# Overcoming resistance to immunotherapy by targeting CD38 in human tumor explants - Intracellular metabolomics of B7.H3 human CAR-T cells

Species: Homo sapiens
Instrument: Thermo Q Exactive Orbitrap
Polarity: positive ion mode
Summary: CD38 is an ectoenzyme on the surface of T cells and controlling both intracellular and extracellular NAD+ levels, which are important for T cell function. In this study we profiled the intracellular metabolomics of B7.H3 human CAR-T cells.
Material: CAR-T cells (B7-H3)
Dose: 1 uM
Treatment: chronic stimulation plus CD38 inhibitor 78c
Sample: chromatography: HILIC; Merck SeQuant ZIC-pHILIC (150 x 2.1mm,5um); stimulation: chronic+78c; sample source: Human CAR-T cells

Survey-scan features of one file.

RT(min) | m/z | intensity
0.40 | 130.159 | 6.4e6
0.50 | 112.087 | 8.6e6
0.50 | 140.082 | 4.0e6
0.50 | 122.072 | 4.0e6
0.50 | 137.082 | 3.5e6
0.50 | 110.072 | 2.9e6
0.50 | 151.098 | 2.9e6
0.50 | 154.098 | 2.5e6
0.50 | 136.087 | 2.4e6
0.60 | 104.071 | 2.3e6
0.91 | 73.076 | 7.5e6
0.91 | 98.071 | 6.2e6
0.91 | 112.087 | 5.8e6
0.91 | 101.071 | 2.8e6
0.91 | 97.076 | 2.8e6
0.91 | 137.082 | 2.8e6
1.05 | 104.071 | 2.5e6
1.23 | 98.071 | 3.7e6
1.29 | 85.076 | 4.3e6
1.41 | 137.082 | 3.0e6
1.41 | 140.082 | 2.7e6
1.41 | 151.098 | 2.3e6
1.49 | 85.076 | 3.8e6
1.57 | 904.592 | 2.7e6
1.61 | 112.087 | 8.2e6
1.61 | 834.602 | 4.8e6
1.61 | 137.083 | 3.3e6
1.61 | 790.574 | 3.0e6
1.61 | 748.528 | 2.6e6
1.61 | 654.333 | 2.3e6
1.61 | 151.098 | 2.3e6
1.63 | 806.571 | 4.5e6
1.63 | 818.608 | 2.4e6
1.65 | 85.076 | 4.6e6
1.67 | 760.586 | 3.6e7
1.67 | 786.602 | 2.3e7
1.67 | 732.555 | 1.3e7
1.67 | 810.602 | 1.2e7
1.67 | 758.570 | 1.1e7
1.67 | 808.586 | 1.1e7
1.67 | 782.570 | 1.0e7
1.67 | 718.575 | 9.5e6
1.67 | 794.606 | 9.2e6
1.67 | 746.607 | 8.8e6
1.67 | 768.590 | 8.8e6
1.67 | 792.591 | 7.9e6
1.67 | 784.585 | 7.7e6
1.67 | 766.575 | 7.3e6
1.67 | 812.616 | 5.3e6
1.67 | 770.605 | 3.9e6
1.67 | 716.560 | 3.9e6
1.67 | 796.620 | 3.8e6
1.67 | 628.183 | 3.6e6
1.67 | 724.529 | 3.6e6
1.67 | 836.616 | 3.6e6
1.67 | 399.251 | 2.9e6
1.67 | 832.587 | 2.7e6
1.67 | 772.621 | 2.6e6
1.67 | 814.632 | 2.5e6
1.67 | 706.540 | 2.5e6
1.67 | 820.622 | 2.3e6
1.69 | 744.591 | 6.1e6
1.69 | 119.086 | 3.7e6
1.69 | 750.544 | 3.6e6
1.69 | 746.570 | 3.0e6
1.69 | 705.587 | 2.2e6
1.72 | 714.606 | 4.1e6
1.72 | 686.575 | 3.2e6
1.74 | 415.212 | 6.3e7
1.74 | 149.060 | 2.9e7
1.74 | 432.239 | 2.2e7
1.74 | 703.576 | 1.6e7
1.74 | 393.287 | 1.3e7
1.74 | 376.260 | 6.0e6
1.74 | 281.139 | 2.7e6
1.74 | 387.194 | 2.5e6
1.74 | 422.348 | 2.3e6
1.76 | 119.086 | 6.2e6
1.76 | 327.253 | 2.2e6
1.78 | 112.087 | 9.5e6
1.78 | 124.087 | 7.8e6
1.78 | 73.076 | 5.6e6
1.78 | 98.072 | 5.5e6
1.78 | 137.083 | 4.4e6
1.78 | 140.082 | 4.0e6
1.78 | 122.072 | 3.5e6
1.78 | 110.072 | 3.5e6
1.78 | 151.098 | 3.4e6
1.78 | 460.270 | 3.0e6
1.78 | 101.071 | 2.9e6
1.78 | 154.098 | 2.6e6
1.78 | 136.087 | 2.5e6
1.80 | 85.076 | 3.0e6
1.82 | 149.060 | 3.4e7
1.82 | 315.123 | 8.5e6
1.82 | 332.150 | 6.6e6
1.82 | 437.194 | 2.9e6
1.84 | 118.065 | 2.2e6
1.86 | 86.097 | 8.2e6
1.86 | 218.139 | 5.7e6
